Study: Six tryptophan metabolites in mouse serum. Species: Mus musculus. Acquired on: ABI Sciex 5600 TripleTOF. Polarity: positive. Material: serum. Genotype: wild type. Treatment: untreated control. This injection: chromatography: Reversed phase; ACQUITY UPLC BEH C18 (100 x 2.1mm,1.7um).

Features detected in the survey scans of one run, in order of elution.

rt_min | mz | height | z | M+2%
5.23 | 335.1297 | 1.4e3 | - | -
5.23 | 211.0939 | 8.9e2 | - | -
5.23 | 144.1018 | 3.2e2 | - | -
5.23 | 153.0911 | 2.7e2 | - | -
5.23 | 287.1459 | 1.8e2 | - | -
5.23 | 495.3161 | 1.3e2 | - | -
5.23 | 193.0841 | 1.0e2 | - | -
5.27 | 217.1066 | 1.3e3 | - | -
5.27 | 349.1849 | 1.3e3 | - | -
5.27 | 257.1005 | 1.3e3 | - | -
5.27 | 332.1337 | 2.2e2 | - | -
5.27 | 125.1071 | 2.0e2 | - | -
5.27 | 358.1978 | 1.8e2 | - | -
5.27 | 327.1404 | 1.8e2 | - | -
5.27 | 138.9740 | 1.6e2 | - | -
5.27 | 612.4042 | 1.1e2 | - | -
5.31 | 528.3741 | 4.0e2 | - | -
5.31 | 445.2390 | 4.0e2 | - | -
5.31 | 215.0896 | 3.8e2 | - | -
5.31 | 363.1638 | 3.1e2 | - | -
5.31 | 258.8861 | 2.7e2 | - | -
5.31 | 539.3458 | 2.5e2 | - | -
5.31 | 727.4779 | 2.5e2 | - | -
5.31 | 201.0731 | 1.9e2 | - | -
5.31 | 561.3242 | 1.9e2 | - | -
5.31 | 61.0072 | 1.8e2 | - | -
5.31 | 207.0997 | 1.7e2 | - | -
5.31 | 354.2487 | 1.7e2 | - | -
5.31 | 186.9789 | 1.7e2 | - | -
5.31 | 123.9640 | 1.5e2 | - | -
5.31 | 89.5066 | 1.4e2 | - | -
5.31 | 715.5204 | 1.3e2 | - | -
5.31 | 73.9446 | 1.0e2 | - | -
5.35 | 245.1361 | 1.3e3 | - | -
5.35 | 330.1595 | 1.5e2 | - | -
5.35 | 561.3606 | 1.3e2 | - | -
5.43 | 258.0195 | 1.4e3 | - | -
5.43 | 207.0634 | 3.1e2 | - | -
5.47 | 369.1965 | 2.0e2 | - | -
5.47 | 161.0959 | 8.4e1 | - | -
5.51 | 597.3819 | 6.1e2 | - | -
5.51 | 223.0958 | 5.0e2 | - | -
5.51 | 410.2788 | 4.9e2 | - | -
5.51 | 390.2547 | 3.8e2 | - | -
5.51 | 84.9595 | 3.4e2 | - | -
5.51 | 446.2800 | 3.4e2 | - | -
5.51 | 498.3309 | 3.3e2 | - | -
5.51 | 338.2190 | 3.3e2 | - | -
5.51 | 172.9769 | 3.3e2 | - | -
5.51 | 101.0594 | 3.2e2 | - | -
5.51 | 293.8556 | 2.9e2 | - | -
5.51 | 231.1592 | 2.5e2 | - | -
5.51 | 345.1878 | 2.5e2 | - | -
5.51 | 371.3156 | 2.5e2 | - | -
5.51 | 236.9394 | 2.5e2 | - | -
5.51 | 431.2213 | 2.3e2 | - | -
5.51 | 182.9839 | 2.3e2 | - | -
5.51 | 506.3379 | 2.2e2 | - | -
5.51 | 649.4136 | 2.2e2 | - | -
5.51 | 91.0130 | 2.1e2 | - | -
5.51 | 403.2281 | 2.1e2 | - | -
5.51 | 171.0992 | 2.1e2 | - | -
5.51 | 642.4494 | 1.9e2 | - | -
5.51 | 405.2860 | 1.9e2 | - | -
5.51 | 308.2080 | 1.7e2 | - | -
5.51 | 384.2956 | 1.7e2 | - | -
5.51 | 110.9601 | 1.7e2 | - | -
5.51 | 275.1658 | 1.6e2 | - | -
5.51 | 140.9917 | 1.6e2 | - | -
5.51 | 234.0971 | 1.4e2 | - | -
5.51 | 223.9887 | 1.3e2 | - | -
5.51 | 215.0160 | 1.2e2 | - | -
5.51 | 62.0242 | 9.3e1 | - | -
5.55 | 319.1728 | 5.3e2 | - | -
5.59 | 241.1049 | 1.7e3 | - | -
5.59 | 183.1017 | 7.9e2 | - | -
5.59 | 621.4195 | 2.2e2 | - | -
5.59 | 352.2386 | 2.1e2 | - | -
5.59 | 119.0864 | 1.7e2 | - | -
5.59 | 265.1078 | 1.2e2 | - | -
5.62 | 302.1644 | 2.0e2 | - | -
5.62 | 365.2540 | 8.3e1 | - | -
5.66 | 564.3804 | 1.9e2 | - | -
5.66 | 300.1499 | 1.6e2 | - | -
5.66 | 299.1844 | 1.5e2 | - | -
5.66 | 184.0582 | 1.3e2 | - | -
5.66 | 207.1004 | 9.9e1 | - | -
5.66 | 256.1227 | 9.7e1 | - | -
5.66 | 85.9407 | 9.2e1 | - | -
5.70 | 600.4348 | 5.5e2 | - | -
5.70 | 628.4336 | 3.4e2 | - | -
5.70 | 392.2880 | 2.9e2 | - | -
5.70 | 116.0702 | 2.5e2 | - | -
5.70 | 187.9240 | 2.2e2 | - | -
5.70 | 531.3151 | 2.1e2 | - | -
5.70 | 539.3763 | 2.0e2 | - | -
5.70 | 289.2014 | 1.9e2 | - | -
5.70 | 418.2516 | 1.9e2 | - | -
5.70 | 324.2389 | 1.9e2 | - | -
5.70 | 299.1122 | 1.8e2 | - | -
